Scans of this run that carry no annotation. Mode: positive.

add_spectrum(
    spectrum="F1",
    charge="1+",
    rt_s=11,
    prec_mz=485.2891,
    x=np.array([133.065, 138.996, 147.086, 151.068, 169.087, 187.112, 279.172, 285.074, 303.243, 315.128, 333.239, 335.213, 351.202, 359.328, 403.226, 425.235, 427.261, 440.822, 449.383, 458.852, 467.286, 468.421]),
    rel_int=np.array([100, 7, 13, 5, 20, 7, 6, 8, 9, 5, 21, 16, 51, 10, 8, 14, 11, 6, 6, 6, 55, 12])
)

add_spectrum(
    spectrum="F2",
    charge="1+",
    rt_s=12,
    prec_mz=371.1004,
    x=np.array([133.086, 193.953, 217.068, 233.082, 266.998, 281.053, 281.948, 285.009, 288.806, 298.805, 315.159, 316.858, 320.853, 330.851, 340.833, 345.894, 347.908, 353.160, 353.211, 355.069, 355.885, 357.903]),
    rel_int=np.array([6, 5, 5, 6, 100, 11, 5, 87, 9, 8, 13, 6, 16, 22, 7, 12, 21, 5, 8, 90, 9, 26])
)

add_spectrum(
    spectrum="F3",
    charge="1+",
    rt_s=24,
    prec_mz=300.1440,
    x=np.array([187.095, 207.921, 209.142, 216.011, 237.247, 238.980, 240.285, 241.095, 242.281, 244.216, 250.234, 254.259, 255.217, 256.095, 258.199, 258.971, 259.997, 265.233, 270.175, 273.269, 282.226, 283.205]),
    rel_int=np.array([5, 5, 5, 4, 5, 6, 35, 13, 6, 12, 6, 12, 19, 8, 43, 9, 9, 17, 6, 6, 100, 100])
)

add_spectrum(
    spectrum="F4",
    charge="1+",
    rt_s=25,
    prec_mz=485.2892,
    x=np.array([123.043, 132.993, 147.114, 153.121, 169.057, 186.978, 243.144, 279.120, 285.180, 291.231, 315.194, 333.229, 335.213, 351.209, 359.223, 403.198, 425.515, 426.484, 441.055, 458.828, 467.245, 468.248]),
    rel_int=np.array([6, 100, 14, 4, 12, 10, 10, 7, 5, 6, 5, 18, 12, 38, 8, 6, 6, 5, 9, 12, 58, 11])
)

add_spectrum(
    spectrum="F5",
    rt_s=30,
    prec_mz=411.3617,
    x=np.array([121.025, 177.074, 243.108, 257.198, 269.204, 271.202, 273.259, 275.269, 285.237, 289.192, 299.261, 309.238, 313.250, 323.283, 327.289, 341.368, 351.167, 355.259, 375.273, 383.320, 393.303, 394.396]),
    rel_int=np.array([8, 6, 4, 5, 6, 12, 5, 15, 6, 5, 5, 5, 5, 4, 9, 4, 6, 7, 8, 10, 100, 16])
)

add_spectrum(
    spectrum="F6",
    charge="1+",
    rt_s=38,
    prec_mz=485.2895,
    x=np.array([133.025, 147.028, 151.009, 153.116, 169.004, 187.001, 279.206, 303.211, 315.118, 333.096, 335.171, 351.122, 359.302, 397.354, 403.195, 425.055, 426.313, 440.941, 443.115, 449.277, 467.178, 468.203]),
    rel_int=np.array([100, 10, 7, 6, 16, 9, 5, 7, 6, 26, 8, 54, 7, 7, 7, 8, 5, 17, 7, 9, 44, 9])
)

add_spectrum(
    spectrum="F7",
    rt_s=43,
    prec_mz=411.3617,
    x=np.array([121.043, 191.092, 193.187, 203.101, 253.102, 267.143, 269.214, 271.143, 275.158, 285.135, 289.196, 299.174, 313.207, 327.245, 351.077, 355.308, 367.119, 369.100, 375.210, 383.362, 393.249, 394.251]),
    rel_int=np.array([9, 6, 5, 5, 6, 5, 5, 8, 25, 7, 5, 6, 9, 9, 7, 6, 5, 5, 6, 7, 100, 15])
)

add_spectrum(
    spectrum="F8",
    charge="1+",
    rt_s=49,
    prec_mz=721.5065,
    x=np.array([581.273, 585.344, 623.628, 635.172, 637.264, 653.276, 661.446, 663.383, 665.329, 677.077, 678.102, 679.014, 685.526, 690.667, 693.626, 694.703, 699.617, 702.739, 703.495, 704.457, 705.561, 712.766]),
    rel_int=np.array([37, 12, 10, 9, 11, 89, 34, 13, 48, 45, 38, 18, 11, 26, 12, 17, 17, 17, 100, 41, 99, 11])
)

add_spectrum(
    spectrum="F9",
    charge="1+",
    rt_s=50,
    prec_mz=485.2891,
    x=np.array([111.120, 132.993, 139.054, 147.033, 150.953, 169.031, 187.046, 261.164, 279.189, 285.230, 333.185, 335.144, 351.225, 359.253, 403.012, 425.309, 427.252, 440.804, 449.139, 458.819, 467.314, 468.396]),
    rel_int=np.array([4, 100, 5, 18, 5, 13, 7, 5, 6, 5, 22, 16, 45, 6, 9, 8, 4, 13, 7, 7, 48, 4])
)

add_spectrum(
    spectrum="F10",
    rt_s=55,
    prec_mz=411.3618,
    x=np.array([121.143, 163.171, 179.079, 191.145, 257.277, 271.197, 275.216, 285.252, 287.290, 289.340, 313.256, 327.287, 341.398, 351.176, 353.215, 355.248, 367.091, 369.264, 375.388, 383.313, 393.311, 394.345]),
    rel_int=np.array([9, 6, 5, 6, 7, 8, 25, 5, 5, 5, 8, 11, 7, 8, 5, 5, 7, 6, 5, 6, 100, 13])
)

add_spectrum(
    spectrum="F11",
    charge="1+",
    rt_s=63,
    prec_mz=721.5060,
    x=np.array([543.447, 581.352, 603.222, 608.502, 619.452, 635.385, 637.086, 645.453, 650.495, 653.428, 659.825, 661.357, 662.253, 665.426, 676.988, 677.942, 685.713, 690.861, 695.802, 703.370, 704.356, 705.582]),
    rel_int=np.array([13, 35, 11, 19, 26, 14, 26, 11, 15, 83, 13, 48, 30, 31, 49, 53, 32, 14, 21, 100, 66, 85])
)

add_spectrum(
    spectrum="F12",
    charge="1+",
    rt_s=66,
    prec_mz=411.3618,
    x=np.array([121.032, 163.171, 191.157, 203.198, 215.176, 217.210, 257.135, 271.078, 273.191, 275.218, 289.248, 299.160, 309.300, 313.239, 327.219, 341.314, 351.139, 353.013, 375.277, 383.377, 393.280, 394.318]),
    rel_int=np.array([9, 7, 4, 6, 5, 5, 5, 9, 4, 22, 6, 6, 8, 12, 6, 7, 8, 6, 7, 7, 100, 16])
)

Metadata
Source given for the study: soil microbial community
Mass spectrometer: LTQ Orbitrap Velos Pro
Material: arid grassland soil
Method: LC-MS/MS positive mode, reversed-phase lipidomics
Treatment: dry soil, no rewetting
Time: 0 min after wet-up
Study: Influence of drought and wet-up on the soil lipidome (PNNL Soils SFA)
